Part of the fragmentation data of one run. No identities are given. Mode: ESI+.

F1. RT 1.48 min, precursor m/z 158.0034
63.9980:147;79.0213:1000;81.0170:54;106.9921:94;116.9766:123.

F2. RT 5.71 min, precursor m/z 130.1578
74.0965:204;130.1593:1000.

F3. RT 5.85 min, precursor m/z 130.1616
74.0966:185;88.9815:28;130.1592:1000.

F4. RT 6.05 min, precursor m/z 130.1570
74.0965:207;78.9968:20;130.1593:1000.

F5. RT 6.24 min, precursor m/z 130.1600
74.0965:209;130.1592:1000.

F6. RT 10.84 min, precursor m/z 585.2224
279.0395:1000;280.0427:132;297.0497:49;329.1729:437;330.1758:83.

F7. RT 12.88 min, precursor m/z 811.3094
409.1616:201;410.1651:53;425.1357:1000;426.1394:228;427.1356:85.

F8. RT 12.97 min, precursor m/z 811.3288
409.1624:1000;410.1659:234;411.1689:41;425.1367:946;426.1398:236;427.1364:81.

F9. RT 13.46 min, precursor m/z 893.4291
409.1629:111;410.1658:24;507.2574:1000;508.2606:253;509.2629:52.

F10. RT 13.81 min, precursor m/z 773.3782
71.0487:46;83.0488:78;119.0489:53;175.0156:764;176.0183:62;227.0467:40;275.0679:42;331.1308:798;332.1336:146;387.1938:1000;388.1965:210.

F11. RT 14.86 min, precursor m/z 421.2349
267.1356:250;421.2351:1000.

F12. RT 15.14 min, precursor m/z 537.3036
91.0550:25;119.0492:130;537.3026:1000.

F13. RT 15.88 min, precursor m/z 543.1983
119.0493:59;293.1495:222;543.1981:1000.

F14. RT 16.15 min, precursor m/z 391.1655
335.1024:222;336.1049:40;391.1656:1000.

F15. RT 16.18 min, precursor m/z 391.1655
335.1024:264;391.1652:1000.

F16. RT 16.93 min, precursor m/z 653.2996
83.0488:85;105.0701:44;109.1012:148;119.0850:44;137.0968:72;541.1755:46;579.2239:58;597.2383:142;598.2437:57;653.3005:1000.

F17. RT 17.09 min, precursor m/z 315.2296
315.1632:552;315.2292:1000.

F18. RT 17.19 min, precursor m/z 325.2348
119.0484:470;137.0591:427;191.1058:1000;325.2336:537.

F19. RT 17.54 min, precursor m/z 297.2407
109.1009:39;297.2405:1000.

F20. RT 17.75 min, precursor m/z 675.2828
83.0496:11;109.1015:39;149.0965:11;181.0265:26;409.1752:12;471.1304:13;675.2825:1000.

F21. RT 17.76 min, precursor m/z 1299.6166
455.1360:284;456.1399:36;605.2416:229;606.2439:74;633.3087:36;661.3037:1000;662.3070:371;663.3102:84.

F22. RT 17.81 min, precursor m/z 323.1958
323.1957:1000;323.2575:41.

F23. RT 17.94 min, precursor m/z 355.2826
95.0854:55;353.3037:370;355.2826:1000.

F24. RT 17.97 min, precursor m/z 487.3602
277.1414:172;487.3605:1000.

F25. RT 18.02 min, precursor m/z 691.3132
109.1011:27;149.0967:24;661.3030:145;662.3067:43;691.3143:1000.

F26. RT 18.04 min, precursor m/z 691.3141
109.1012:48;149.0969:34;661.3033:130;662.3073:39;691.3137:1000.

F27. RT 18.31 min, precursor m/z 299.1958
220.2141:47;299.1960:1000.

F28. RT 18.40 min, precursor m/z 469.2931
343.2249:122;469.2929:1000.

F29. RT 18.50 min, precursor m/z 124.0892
83.0605:47;122.0967:294;124.0870:1000.

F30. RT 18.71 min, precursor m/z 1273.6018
239.0471:85;337.0241:515;338.0276:63;393.0869:376;394.0903:62;469.1180:138;525.1807:375;526.1840:108;581.2433:438;582.2467:141;637.3061:1000;638.3097:384;639.3126:85;1273.6046:129.

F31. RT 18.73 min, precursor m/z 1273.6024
239.0469:101;337.0237:603;338.0272:73;393.0863:434;394.0900:68;469.1176:152;525.1800:428;526.1835:122;581.2426:502;582.2457:156;637.3053:1000;638.3085:425;639.3113:89;1273.6024:145.

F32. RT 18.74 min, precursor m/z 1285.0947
337.0237:330;393.0864:265;469.1172:94;525.1796:330;526.1832:90;581.2424:432;582.2457:144;637.3043:724;638.3083:255;659.2864:1000;660.2898:370;661.2927:79;1273.6012:176;1274.6049:118.

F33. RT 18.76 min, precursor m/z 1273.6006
239.0467:96;337.0233:586;338.0266:67;393.0858:414;394.0893:65;469.1170:157;525.1792:422;526.1828:114;581.2418:490;582.2451:155;637.3049:1000;638.3080:411;639.3109:89;1273.6013:133.

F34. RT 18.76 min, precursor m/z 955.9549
83.0491:97;147.1169:115;163.0157:46;227.0468:45;239.0470:66;337.0236:468;338.0272:59;393.0864:112;525.1799:68;581.2426:349;582.2458:105;637.3049:1000;638.3085:373;639.3111:87.

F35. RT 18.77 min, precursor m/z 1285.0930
337.0240:328;393.0863:259;469.1180:94;525.1801:327;526.1835:85;581.2426:431;582.2458:144;637.3047:727;638.3079:263;659.2867:1000;660.2902:345;661.2927:73;1273.6012:151;1274.6052:120.

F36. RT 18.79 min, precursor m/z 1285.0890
337.0235:324;393.0862:280;469.1171:85;525.1802:318;526.1830:92;581.2423:437;582.2454:145;637.3050:730;638.3083:251;659.2866:1000;660.2905:359;661.2923:76;1273.6008:172;1274.6050:120.

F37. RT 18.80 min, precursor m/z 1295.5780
659.2864:1000;659.7880:28;660.2898:360;661.2929:74;977.4357:215;977.9371:243;978.4387:137;978.9403:59;1295.5839:119.

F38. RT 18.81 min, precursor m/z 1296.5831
659.2859:1000;659.7878:27;660.2893:380;661.2922:82;977.4344:208;977.9366:248;978.4380:147;978.9396:65;1296.5845:95.

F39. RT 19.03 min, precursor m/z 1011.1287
681.4131:1000;681.9146:78;682.4168:473;683.4200:112.

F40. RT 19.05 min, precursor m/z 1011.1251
681.4134:1000;681.9147:67;682.4166:478;683.4195:112;684.4241:21.

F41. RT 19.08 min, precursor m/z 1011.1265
681.4131:1000;681.9148:63;682.4163:462;683.4194:108.

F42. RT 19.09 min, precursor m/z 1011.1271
681.4128:1000;681.9149:53;682.4163:495;683.4196:116.

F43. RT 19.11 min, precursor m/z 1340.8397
449.2805:24;467.2927:26;527.3140:52;603.3815:69;604.3842:28;621.3918:46;622.3964:25;663.4033:21;681.4137:1000;681.9156:250;682.4164:449;682.9180:43;683.4194:95.

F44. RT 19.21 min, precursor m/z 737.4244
489.2473:112;490.2514:29;737.4244:1000.

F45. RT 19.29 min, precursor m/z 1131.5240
433.2377:43;445.2009:34;447.2183:65;460.2255:171;461.2306:166;462.2356:65;473.2328:41;505.2223:130;506.2256:43;533.2535:350;534.2581:143;593.2756:1000;594.2781:369;595.2827:68.

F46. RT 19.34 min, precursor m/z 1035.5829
431.1859:79;433.2370:69;445.2018:91;446.2091:72;447.2168:84;460.2249:203;461.2316:218;462.2357:65;505.2216:157;533.2543:187;534.2570:86;593.2757:1000;594.2789:412;595.2820:81.

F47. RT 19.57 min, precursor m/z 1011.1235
681.4110:1000;681.9131:26;682.4143:475;683.4168:117;684.4210:26.

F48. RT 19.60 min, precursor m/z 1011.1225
109.1017:21;681.4117:1000;681.9133:32;682.4146:479;683.4178:121;684.4203:23.

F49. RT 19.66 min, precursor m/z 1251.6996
447.2171:23;460.2251:68;461.2322:86;462.2368:29;505.2228:43;533.2543:552;534.2576:205;535.2602:41;565.2797:20;593.2753:1000;594.2786:382;595.2819:79.

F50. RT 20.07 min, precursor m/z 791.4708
791.4698:1000.

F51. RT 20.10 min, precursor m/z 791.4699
391.3155:7;791.4695:1000.

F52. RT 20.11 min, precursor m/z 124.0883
106.0654:45;122.0965:362;124.0871:1000.

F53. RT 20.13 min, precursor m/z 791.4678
791.4700:1000.

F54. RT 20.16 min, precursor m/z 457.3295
455.3716:86;457.3293:1000.

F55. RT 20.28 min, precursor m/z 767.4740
90.9773:21;93.0704:19;113.0961:32;226.9515:44;362.9267:21;733.6085:20;765.4551:232;767.4702:1000.

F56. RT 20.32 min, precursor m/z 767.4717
90.9765:45;226.9517:111;311.2939:33;368.3535:35;733.6050:51;765.4544:207;767.4687:1000.

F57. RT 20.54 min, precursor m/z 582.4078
91.0543:547;105.0700:809;119.0857:1000;133.1013:468;143.0854:617;145.1013:503;157.1013:734;169.1011:526;171.1169:552;179.0854:446;183.1169:540;195.1167:491;209.1325:723;283.2055:479.

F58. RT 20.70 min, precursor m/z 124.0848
83.0607:44;122.0965:315;124.0871:1000.

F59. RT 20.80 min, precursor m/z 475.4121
417.3708:272;473.3447:104;473.3956:182;475.4117:1000.

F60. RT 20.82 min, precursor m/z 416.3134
110.0966:30;138.0914:114;416.3130:1000.

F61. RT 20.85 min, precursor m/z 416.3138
110.0966:19;138.0912:140;139.0942:14;414.3275:15;416.3135:1000.

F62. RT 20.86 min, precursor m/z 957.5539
957.5522:1000.

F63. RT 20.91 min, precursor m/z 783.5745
393.2976:1000;393.3336:114;394.3008:260;394.3390:22;395.3035:38;413.2666:564;414.2696:116.

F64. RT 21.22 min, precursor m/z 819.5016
517.2764:50;819.5007:1000.

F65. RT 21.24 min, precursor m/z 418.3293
140.1072:240;418.3300:1000.

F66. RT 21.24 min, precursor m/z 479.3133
381.2036:129;382.2073:28;391.2251:325;392.2285:100;417.2757:43;432.3005:1000;433.3041:304;434.3086:40;437.2665:27;477.3323:29.

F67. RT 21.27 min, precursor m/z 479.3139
381.2041:122;391.2255:285;392.2286:76;417.2751:94;432.3004:1000;433.3044:285;477.4290:45.

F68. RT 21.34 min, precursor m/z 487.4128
485.3592:45;485.3967:65;487.4124:1000.

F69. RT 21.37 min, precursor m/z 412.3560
109.1017:29;412.3559:1000.

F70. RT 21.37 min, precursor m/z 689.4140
379.0905:483;380.0940:84;411.1166:1000;412.1199:173;413.1232:26;689.4119:121.

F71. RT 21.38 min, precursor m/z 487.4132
485.3606:153;485.3970:93;487.4124:1000.

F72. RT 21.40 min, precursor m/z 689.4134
379.0903:646;380.0930:118;411.1166:1000;412.1197:257;689.4130:135.

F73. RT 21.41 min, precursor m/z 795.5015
67.0539:17;79.0540:13;81.0698:18;85.0288:18;93.0698:13;97.0282:15;105.0703:11;491.2605:27;517.2767:29;519.2910:30;793.4828:26;795.5012:1000.

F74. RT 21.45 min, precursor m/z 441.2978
315.1559:89;441.2977:1000.

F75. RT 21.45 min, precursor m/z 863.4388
83.0490:23;147.1172:32;181.0263:243;182.0290:19;479.2318:13;549.2730:14;795.5020:206;796.5040:100;797.5072:20;847.4047:28;848.4116:18;861.6564:13;863.4385:1000.

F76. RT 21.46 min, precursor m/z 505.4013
293.1264:63;503.4065:143;503.4431:53;505.4020:1000.

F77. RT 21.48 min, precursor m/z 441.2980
315.1567:177;441.2978:1000.

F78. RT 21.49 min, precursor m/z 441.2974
315.1572:118;441.2978:1000.

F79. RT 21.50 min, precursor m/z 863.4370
73.0283:26;147.1176:29;181.0260:261;795.5016:948;796.5049:492;797.5083:109;798.5104:29;817.4829:32;847.4058:22;863.4382:1000.

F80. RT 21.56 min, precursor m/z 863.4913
795.5024:1000;796.5065:540;797.5068:141;817.4840:41.

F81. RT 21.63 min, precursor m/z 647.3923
579.4008:31;580.4052:10;647.3915:1000.

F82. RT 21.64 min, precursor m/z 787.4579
491.2610:36;719.4707:1000;720.4741:456;721.4764:116.

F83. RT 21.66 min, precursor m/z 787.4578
719.4691:1000;720.4729:393;721.4749:92.

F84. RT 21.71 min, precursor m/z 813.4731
491.2651:22;745.4870:1000;746.4910:482;747.4944:111;748.4947:23;767.4669:24.

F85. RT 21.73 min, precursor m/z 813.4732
381.3341:21;535.2845:21;745.4861:1000;746.4897:476;747.4915:117;748.4938:23;767.4695:23.

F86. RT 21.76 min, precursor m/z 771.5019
69.0334:14;73.0286:10;81.0697:18;85.0286:15;97.0284:14;381.3333:14;493.2768:35;519.2932:23;771.5018:1000.

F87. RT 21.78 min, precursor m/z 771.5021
67.0549:14;69.0335:15;73.0285:15;81.0700:23;85.0284:17;93.0701:12;95.0858:11;97.0280:20;226.9494:11;493.2778:41;494.2815:14;519.2944:22;771.5027:1000.

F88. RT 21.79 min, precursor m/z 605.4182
124.0870:41;271.1676:24;327.1935:33;335.2581:33;603.4568:25;603.4948:24;605.4181:1000.

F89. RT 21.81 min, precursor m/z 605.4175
124.0872:27;271.1661:22;327.1938:52;603.4978:30;605.4177:1000.

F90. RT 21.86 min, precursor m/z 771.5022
67.0543:12;69.0338:9;81.0695:14;85.0285:10;91.0393:9;93.0701:11;95.0866:10;97.0287:13;226.9521:14;491.2624:25;493.2769:25;519.2938:11;521.3080:8;771.5031:1000.

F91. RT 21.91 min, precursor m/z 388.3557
388.3561:1000.

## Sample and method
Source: Pseudo-nitzschia multistriata
Acquired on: Bruker Daltonics maXis series
Preparation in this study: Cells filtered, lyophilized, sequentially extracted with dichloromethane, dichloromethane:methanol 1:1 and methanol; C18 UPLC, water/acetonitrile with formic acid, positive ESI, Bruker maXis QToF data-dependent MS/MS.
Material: cell pellet endo-metabolites
Medium: artificial sea water
Study: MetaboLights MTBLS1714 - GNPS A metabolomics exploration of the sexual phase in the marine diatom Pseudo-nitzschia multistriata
